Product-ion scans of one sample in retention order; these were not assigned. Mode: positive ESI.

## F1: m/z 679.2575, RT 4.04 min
strong (>30%): 337.103 365.137 366.141
medium (5-30%): 188.104 338.105
weak (<5%): 340.196 363.910 367.133 566.460 579.995

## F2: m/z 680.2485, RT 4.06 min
strong (>30%): 337.105 365.135
medium (5-30%): 338.108 366.141 367.137
weak (<5%): 175.109 364.082 392.077 458.945 576.050

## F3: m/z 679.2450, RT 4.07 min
strong (>30%): 337.103 365.136
medium (5-30%): 338.111 366.134 367.138
weak (<5%): 161.018 380.873 554.051 571.480 576.067

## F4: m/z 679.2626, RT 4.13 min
strong (>30%): 337.106 365.139
medium (5-30%): 338.108 339.096 366.136 377.226 663.992
weak (<5%): 170.856 329.201 433.261

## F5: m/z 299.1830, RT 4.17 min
strong (>30%): 299.182
weak (<5%): 143.985 161.016 184.883 202.953 229.049 239.219 247.084 260.996 275.258

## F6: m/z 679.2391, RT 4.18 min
strong (>30%): 337.104 365.137
medium (5-30%): 338.104 366.137
weak (<5%): 244.062 423.248 453.262 520.580 583.927 647.960

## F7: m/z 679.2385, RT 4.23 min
strong (>30%): 365.137
medium (5-30%): 337.104 338.108 366.138 367.145
weak (<5%): 158.963 267.020 382.980 494.969 536.411

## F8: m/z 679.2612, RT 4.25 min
strong (>30%): 365.135
medium (5-30%): 337.106 338.111 366.139 387.003
weak (<5%): 367.151 389.086 565.727 590.106 627.409

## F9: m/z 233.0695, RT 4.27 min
strong (>30%): 150.961 179.006 190.953 194.980 197.014 205.141 209.065

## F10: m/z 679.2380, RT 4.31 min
strong (>30%): 337.105 365.136
medium (5-30%): 337.070 338.107 366.138
weak (<5%): 97.059 151.072 339.095 516.960 576.493

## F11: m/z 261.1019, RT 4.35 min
strong (>30%): 90.973 144.101 172.950 187.063 213.207 232.042 237.950

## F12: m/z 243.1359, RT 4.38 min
strong (>30%): 243.134
medium (5-30%): 125.098 127.051 158.928 185.983 232.041

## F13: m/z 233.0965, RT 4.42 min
strong (>30%): 105.028 148.062 209.059

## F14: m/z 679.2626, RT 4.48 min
strong (>30%): 337.104 365.137 366.141
weak (<5%): 238.974 338.089 366.297 421.192 438.832 561.827 653.061

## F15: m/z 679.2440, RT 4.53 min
strong (>30%): 337.104 365.136
medium (5-30%): 366.142
weak (<5%): 219.140 335.172 337.156 338.103 367.149 632.937 676.886

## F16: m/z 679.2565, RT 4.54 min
strong (>30%): 337.105 365.134
medium (5-30%): 338.115 366.142 592.979
weak (<5%): 219.053 365.078 367.271 429.255 479.678

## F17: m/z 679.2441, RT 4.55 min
strong (>30%): 337.106 365.135
medium (5-30%): 338.113 366.142 367.147
weak (<5%): 339.112 340.109 512.348 516.404 649.546

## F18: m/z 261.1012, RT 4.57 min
strong (>30%): 115.050 200.032 220.104

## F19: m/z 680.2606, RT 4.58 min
strong (>30%): 337.104 365.138
medium (5-30%): 338.113 366.142 367.143
weak (<5%): 227.125 365.093 590.946 618.277 632.773

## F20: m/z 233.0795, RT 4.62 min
strong (>30%): 233.077
medium (5-30%): 105.031 115.998 150.943 178.997 195.001 215.016 221.091 229.137

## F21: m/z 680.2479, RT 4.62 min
strong (>30%): 337.106 365.135
medium (5-30%): 338.111 366.141 367.139
weak (<5%): 342.199 563.481 594.752 672.432 678.456

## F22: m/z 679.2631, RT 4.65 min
strong (>30%): 337.108 365.134
medium (5-30%): 338.105 366.139 367.137
weak (<5%): 133.085 339.112 346.091 365.083 368.968

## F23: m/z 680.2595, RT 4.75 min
strong (>30%): 337.105 365.139
medium (5-30%): 338.108 366.139
weak (<5%): 224.849 243.101 307.043 337.070 367.137 406.902

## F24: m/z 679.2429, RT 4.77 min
strong (>30%): 337.105 365.135
medium (5-30%): 167.916 338.105 366.137 367.151
weak (<5%): 226.970 365.920 368.151 407.268

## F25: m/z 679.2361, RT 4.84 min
strong (>30%): 337.106 365.137
medium (5-30%): 338.108 363.180 366.142 367.134
weak (<5%): 368.134 438.979 478.449 677.410

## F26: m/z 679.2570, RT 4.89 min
strong (>30%): 337.104 365.138
medium (5-30%): 338.107 339.113 366.141 367.144
weak (<5%): 322.099 339.163 463.252 579.490

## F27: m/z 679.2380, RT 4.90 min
strong (>30%): 337.105 365.136 366.141
medium (5-30%): 338.106
weak (<5%): 338.149 339.106 365.086 367.144 613.015 642.194

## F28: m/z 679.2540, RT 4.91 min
strong (>30%): 337.102 365.137 366.141
medium (5-30%): 338.108 367.139
weak (<5%): 202.897 339.111 473.072

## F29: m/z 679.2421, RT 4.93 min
strong (>30%): 337.103 365.134 366.141
medium (5-30%): 338.105
weak (<5%): 133.117 281.245 367.137 407.371 634.376 677.456

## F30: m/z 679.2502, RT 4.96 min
strong (>30%): 337.106 365.136
medium (5-30%): 338.107 366.145
weak (<5%): 265.187 291.023 367.145 369.354 641.934 649.731

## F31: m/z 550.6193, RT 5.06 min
strong (>30%): 142.934 224.941 332.913 337.108 338.112 347.026 488.593 495.195 511.280 548.057

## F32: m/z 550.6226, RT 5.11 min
strong (>30%): 550.631
medium (5-30%): 142.935 149.131 279.115 285.240 298.349 337.119 338.109 423.749 548.837

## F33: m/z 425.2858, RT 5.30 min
strong (>30%): 425.289
medium (5-30%): 82.929 93.056 151.115 180.986 193.165 249.110 292.266 293.118 362.673

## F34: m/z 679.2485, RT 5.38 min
strong (>30%): 337.107 365.136
medium (5-30%): 338.109 366.139
weak (<5%): 233.076 367.142 367.177 676.505

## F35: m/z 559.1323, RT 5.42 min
strong (>30%): 559.132
weak (<5%): 207.039 225.071 287.023 337.117 357.067 366.213 373.102 418.969 484.239

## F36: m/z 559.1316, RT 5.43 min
strong (>30%): 559.132
weak (<5%): 223.060 298.086 301.059 357.066 358.064 361.028 371.103 373.088 374.095

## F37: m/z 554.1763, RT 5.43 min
strong (>30%): 223.062 299.063 355.071 371.102 373.098 550.629 551.633
medium (5-30%): 225.036 297.084 356.072

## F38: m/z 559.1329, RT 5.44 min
strong (>30%): 559.133
medium (5-30%): 300.084 337.103 356.068 357.063 357.135 365.132 373.111 464.367 557.184

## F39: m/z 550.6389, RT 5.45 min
strong (>30%): 234.835 298.348 337.107 355.072 487.189
medium (5-30%): 125.092 211.115 299.353 305.191 544.844

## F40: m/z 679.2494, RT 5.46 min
strong (>30%): 337.105 365.136
medium (5-30%): 338.106 366.141
weak (<5%): 363.173 366.104

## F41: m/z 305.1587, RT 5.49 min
strong (>30%): 305.158
medium (5-30%): 128.060 193.000 283.022

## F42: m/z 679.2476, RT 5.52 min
strong (>30%): 337.105 365.137
medium (5-30%): 338.110 366.140
weak (<5%): 186.053 367.135 369.139 427.804

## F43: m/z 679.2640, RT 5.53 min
strong (>30%): 337.105 365.136
medium (5-30%): 338.108 366.139
weak (<5%): 367.144

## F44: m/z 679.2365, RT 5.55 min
strong (>30%): 337.104 365.134
medium (5-30%): 338.107 366.139
weak (<5%): 339.115 351.186 366.204 367.142 676.439 676.665

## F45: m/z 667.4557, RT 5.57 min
strong (>30%): 667.449
medium (5-30%): 186.119 259.849 285.863 286.183 342.771 383.247 443.282 570.365 619.876

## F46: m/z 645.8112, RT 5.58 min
strong (>30%): 337.105
medium (5-30%): 99.076 108.076 117.088 175.138 643.600
weak (<5%): 262.191 367.274 483.362 509.274

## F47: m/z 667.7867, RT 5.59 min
strong (>30%): 667.788
medium (5-30%): 173.118 337.112 365.147 389.247 412.349 643.580 664.474 665.354 665.413

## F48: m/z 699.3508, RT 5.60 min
strong (>30%): 337.107 338.112
medium (5-30%): 339.115 385.227 697.567
weak (<5%): 259.134 337.042 526.173 678.725 686.008

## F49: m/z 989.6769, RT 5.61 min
strong (>30%): 989.679
medium (5-30%): 215.133 678.995 721.623 795.536 800.633 912.645 968.209 972.794 986.516

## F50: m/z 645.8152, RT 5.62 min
strong (>30%): 337.106
medium (5-30%): 87.038 99.081 108.083 115.072 117.085 118.090 175.131 233.169 291.205

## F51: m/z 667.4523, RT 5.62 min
strong (>30%): 667.454
medium (5-30%): 192.127 215.153 261.127 286.849 337.112 344.901 357.208 386.219 525.348

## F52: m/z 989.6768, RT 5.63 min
strong (>30%): 989.685
medium (5-30%): 117.080 216.145 283.258 337.101 563.367 969.677 978.190 987.174 987.712

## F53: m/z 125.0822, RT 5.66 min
strong (>30%): 125.081
medium (5-30%): 115.959

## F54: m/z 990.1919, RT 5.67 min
strong (>30%): 990.187
medium (5-30%): 987.202 988.677
weak (<5%): 99.083 311.149 337.108 338.122 795.537 927.023 987.740

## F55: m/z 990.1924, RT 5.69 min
strong (>30%): 990.183
medium (5-30%): 215.143 337.106 563.369 679.464 917.931 987.209 987.710
weak (<5%): 503.306 969.677

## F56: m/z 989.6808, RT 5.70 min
strong (>30%): 989.687
medium (5-30%): 337.107 987.214 987.709
weak (<5%): 153.059 215.157 264.181 361.260 481.366 854.579

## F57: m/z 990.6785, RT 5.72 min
strong (>30%): 990.689
medium (5-30%): 338.106 795.548 987.201 988.211 989.174
weak (<5%): 156.999 237.042 327.272 427.049

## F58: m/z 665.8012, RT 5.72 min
strong (>30%): 117.096 175.132 186.122 248.167 291.229 337.146 507.460 528.373 592.956 643.579

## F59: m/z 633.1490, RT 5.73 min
strong (>30%): 633.150
medium (5-30%): 223.062 233.161 337.102 355.071 356.049 358.070 371.097 373.094 574.037

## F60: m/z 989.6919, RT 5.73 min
strong (>30%): 989.686
medium (5-30%): 337.106 987.198 987.695
weak (<5%): 175.131 193.085 289.196 563.386 959.207 985.783

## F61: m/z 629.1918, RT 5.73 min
strong (>30%): 223.064 299.065 355.071 371.103
medium (5-30%): 297.082 357.067 359.027 372.100 373.097 429.088

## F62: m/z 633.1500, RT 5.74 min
strong (>30%): 633.150
medium (5-30%): 355.073 373.100
weak (<5%): 223.062 225.061 337.108 356.076 357.066 371.107 372.106

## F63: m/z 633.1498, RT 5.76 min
strong (>30%): 633.150
medium (5-30%): 137.102 195.145 223.063 337.106 355.074 371.093
weak (<5%): 234.836 373.099 630.097

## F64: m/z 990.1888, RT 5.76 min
strong (>30%): 990.187
medium (5-30%): 987.212 987.703
weak (<5%): 337.106 505.344 561.368 679.463 737.500 988.224 988.686

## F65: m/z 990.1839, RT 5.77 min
strong (>30%): 990.185
medium (5-30%): 987.205 987.718 988.207
weak (<5%): 115.071 679.468 737.509 795.550 969.683 988.495

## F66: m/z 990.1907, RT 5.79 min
strong (>30%): 990.188
medium (5-30%): 987.202 987.705
weak (<5%): 233.174 293.702 592.386 621.428 737.510 988.209 988.676

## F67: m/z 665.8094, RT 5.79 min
strong (>30%): 99.073 117.088 175.131 337.106 347.698 351.229 359.017 467.314 643.583 663.437

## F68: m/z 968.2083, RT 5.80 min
strong (>30%): 117.087 175.131 233.175 262.196
medium (5-30%): 99.077 108.083 137.104 157.121 291.216 300.220

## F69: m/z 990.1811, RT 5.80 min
strong (>30%): 990.184
medium (5-30%): 987.712
weak (<5%): 193.770 302.211 447.290 621.413 795.524 912.636 987.205 988.188

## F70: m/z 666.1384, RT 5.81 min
strong (>30%): 117.088 137.100 175.128 351.130 389.250 563.390 603.272 643.589 661.257 663.414

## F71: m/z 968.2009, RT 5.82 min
strong (>30%): 117.087 175.128 233.173
medium (5-30%): 101.090 115.072 137.104 195.151 262.195 291.214 349.259

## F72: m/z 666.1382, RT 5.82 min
strong (>30%): 117.086 155.074 244.159 337.104 351.231 438.285 444.230 607.382 663.479 664.452

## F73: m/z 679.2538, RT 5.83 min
strong (>30%): 337.104 365.137
medium (5-30%): 338.105 366.141
weak (<5%): 157.105 186.125 339.111 367.141 676.770

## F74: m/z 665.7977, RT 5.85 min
strong (>30%): 117.089 123.024 267.185 305.869 319.172 337.108 352.224 489.345 495.275 552.325

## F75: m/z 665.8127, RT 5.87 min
strong (>30%): 213.121 255.154 337.106 344.904 389.256 391.300 409.272 438.285 607.396 632.639

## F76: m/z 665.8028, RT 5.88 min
strong (>30%): 117.090 175.131 233.180 247.829 305.868 371.247 467.313 496.335 607.400 663.459

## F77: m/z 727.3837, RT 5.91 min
strong (>30%): 337.106
medium (5-30%): 99.072 117.089 337.051 338.109 366.133 413.266
weak (<5%): 137.107 262.203 271.116

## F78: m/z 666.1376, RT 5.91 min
strong (>30%): 81.024 117.086 155.074 157.108 175.134 215.143 224.166 247.043 389.261 467.309

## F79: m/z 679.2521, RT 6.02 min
strong (>30%): 337.105 365.136
medium (5-30%): 338.111 366.139
weak (<5%): 243.097 339.117 522.875 676.785

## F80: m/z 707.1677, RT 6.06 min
strong (>30%): 365.138 707.169
medium (5-30%): 337.104 355.069 356.076 366.144 371.105 372.102 373.093 447.118

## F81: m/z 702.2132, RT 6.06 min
strong (>30%): 223.067 355.068 356.067 359.030 365.133 371.100 445.116
medium (5-30%): 297.075 299.062 429.089

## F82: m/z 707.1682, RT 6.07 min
strong (>30%): 365.136 707.169
medium (5-30%): 356.070 357.071 366.141 371.099 372.102 373.100 447.117
weak (<5%): 117.090

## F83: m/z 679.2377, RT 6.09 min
strong (>30%): 337.105 365.136
medium (5-30%): 338.109 366.139 367.143
weak (<5%): 467.306 505.325 676.791 677.134 677.474

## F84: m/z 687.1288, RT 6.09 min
strong (>30%): 687.131
medium (5-30%): 166.123 175.067 186.122 271.165 302.212 318.226 525.343 684.657 685.429

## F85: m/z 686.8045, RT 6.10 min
strong (>30%): 686.804
medium (5-30%): 97.099 108.083 291.222 337.113 380.249 647.961 669.862 672.451 684.642

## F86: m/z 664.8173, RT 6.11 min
strong (>30%): 108.083 117.089 137.105 175.129 233.174
medium (5-30%): 115.070 157.119 166.123 292.220 582.889

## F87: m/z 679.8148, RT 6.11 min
strong (>30%): 337.105 365.136
medium (5-30%): 338.106 366.141 677.123
weak (<5%): 264.271 367.139 409.271 583.390 677.467

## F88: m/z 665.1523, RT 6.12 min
strong (>30%): 99.077 108.081 115.072 117.087 137.103 166.126 175.130 233.178
medium (5-30%): 157.114 291.222

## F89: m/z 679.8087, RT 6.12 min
strong (>30%): 337.105 365.137 366.139
medium (5-30%): 215.147 338.109 409.266 467.312 677.120
weak (<5%): 117.089 677.462

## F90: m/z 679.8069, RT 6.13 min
strong (>30%): 337.106 365.136
medium (5-30%): 338.108 366.140 677.453
weak (<5%): 101.090 117.084 235.163 438.287 438.785

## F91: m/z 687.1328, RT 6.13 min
strong (>30%): 687.138
medium (5-30%): 99.076 175.127 186.124 244.168 286.859 337.109 612.080 684.653 685.451

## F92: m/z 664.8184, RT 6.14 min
strong (>30%): 108.082 117.087 175.130 233.173
medium (5-30%): 87.041 99.074 137.104 166.121 176.135 337.098

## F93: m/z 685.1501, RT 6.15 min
strong (>30%): 117.085 175.134 233.175 337.103 339.116 365.139 496.331 525.350 592.056 679.520

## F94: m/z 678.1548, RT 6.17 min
strong (>30%): 337.105 365.136
medium (5-30%): 338.105 366.140 438.287
weak (<5%): 233.170 244.165 438.784 525.359 554.879

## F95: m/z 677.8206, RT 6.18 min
strong (>30%): 337.104 365.137
medium (5-30%): 338.105 366.142 467.307 496.328
weak (<5%): 215.143 247.154 438.297 545.368

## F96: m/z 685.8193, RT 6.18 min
strong (>30%): 99.076 101.090 117.092 247.836 337.108 345.163 345.237 351.225 365.133 665.746

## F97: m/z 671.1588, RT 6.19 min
strong (>30%): 99.076 108.081 115.073 137.104 157.119 166.125 175.131 195.148 215.150 667.782

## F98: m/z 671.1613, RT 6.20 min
strong (>30%): 108.082 115.071 117.087 137.104 157.118 166.126 186.122 195.146 215.146 233.171

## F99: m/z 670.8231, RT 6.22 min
strong (>30%): 99.077 108.082 117.087 166.124 175.131 233.174 244.161
medium (5-30%): 186.124 195.146 215.142

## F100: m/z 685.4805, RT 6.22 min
strong (>30%): 117.086 157.102 175.130 186.121 228.824 286.861 337.110 338.110 409.276 505.335

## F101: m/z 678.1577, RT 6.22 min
strong (>30%): 337.105 365.136
medium (5-30%): 338.111 366.138 409.269 438.286
weak (<5%): 117.091 267.176 351.228 380.246

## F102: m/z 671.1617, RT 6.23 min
strong (>30%): 99.076 108.082 117.088 137.103 166.127 175.128 195.803 215.147 233.173 273.186

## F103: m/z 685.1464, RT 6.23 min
strong (>30%): 99.077 117.088 137.105 175.133 344.901 349.236 365.135 368.151 554.365 667.603

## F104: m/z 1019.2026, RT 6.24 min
strong (>30%): 1019.207
medium (5-30%): 1016.732
weak (<5%): 108.080 231.105 244.159 737.515 996.368 1015.735 1016.204 1017.243

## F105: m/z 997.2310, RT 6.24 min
strong (>30%): 117.087 175.128 233.176 262.196 291.216 337.101
medium (5-30%): 115.074 157.122 320.233 715.521

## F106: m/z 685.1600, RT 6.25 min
strong (>30%): 117.089 137.106 157.120 175.130 247.831 267.177 337.107 338.109 525.349 685.150

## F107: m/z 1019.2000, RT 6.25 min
strong (>30%): 1019.207
medium (5-30%): 1017.474
weak (<5%): 263.048 340.083 553.366 720.500 774.043 854.583 1016.249 1016.704

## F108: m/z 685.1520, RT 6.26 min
strong (>30%): 117.086 174.073 175.131 233.174 267.179 291.178 325.216 337.101 338.111 467.314

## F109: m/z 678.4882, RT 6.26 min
strong (>30%): 337.106 365.136
medium (5-30%): 338.106 366.141 380.251
weak (<5%): 186.122 371.245 389.250 438.289 496.331

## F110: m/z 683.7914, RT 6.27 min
strong (>30%): 337.101 365.137 366.144
medium (5-30%): 117.087 175.131 286.856 305.872 338.104 367.140 467.309

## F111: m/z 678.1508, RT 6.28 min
strong (>30%): 337.105 365.136
medium (5-30%): 175.133 267.179 338.107 351.227 366.139 409.266 438.292 467.307

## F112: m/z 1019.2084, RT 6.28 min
strong (>30%): 1019.205
medium (5-30%): 1016.730
weak (<5%): 337.112 389.259 620.412 621.421 687.854 771.430 1016.221 1017.683

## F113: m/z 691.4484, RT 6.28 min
strong (>30%): 117.086 687.133 687.467 687.810 688.140
medium (5-30%): 137.104 173.080 687.883 688.466 688.814

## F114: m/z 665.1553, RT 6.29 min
strong (>30%): 108.082 117.087 166.125 175.130 233.173 663.455
medium (5-30%): 115.071 137.104 551.329 607.391

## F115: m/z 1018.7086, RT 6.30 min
strong (>30%): 1018.705
medium (5-30%): 1016.729
weak (<5%): 206.136 215.143 337.108 427.298 505.338 515.346 1011.749 1016.201

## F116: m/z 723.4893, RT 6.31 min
strong (>30%): 551.332 607.393 663.453 664.460 685.433
medium (5-30%): 175.129 439.210 495.265 608.393 665.460

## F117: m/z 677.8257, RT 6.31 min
strong (>30%): 337.103 365.136
medium (5-30%): 247.828 302.710 338.106 366.139 380.246 409.270 438.290 467.810

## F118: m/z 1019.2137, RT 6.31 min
strong (>30%): 1019.211
medium (5-30%): 337.104 1016.227 1016.728 1017.684
weak (<5%): 99.078 175.132 505.335 679.460 1017.227

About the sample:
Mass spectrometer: maXis
Run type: blank
Data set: DrugMetabolism
MassIVE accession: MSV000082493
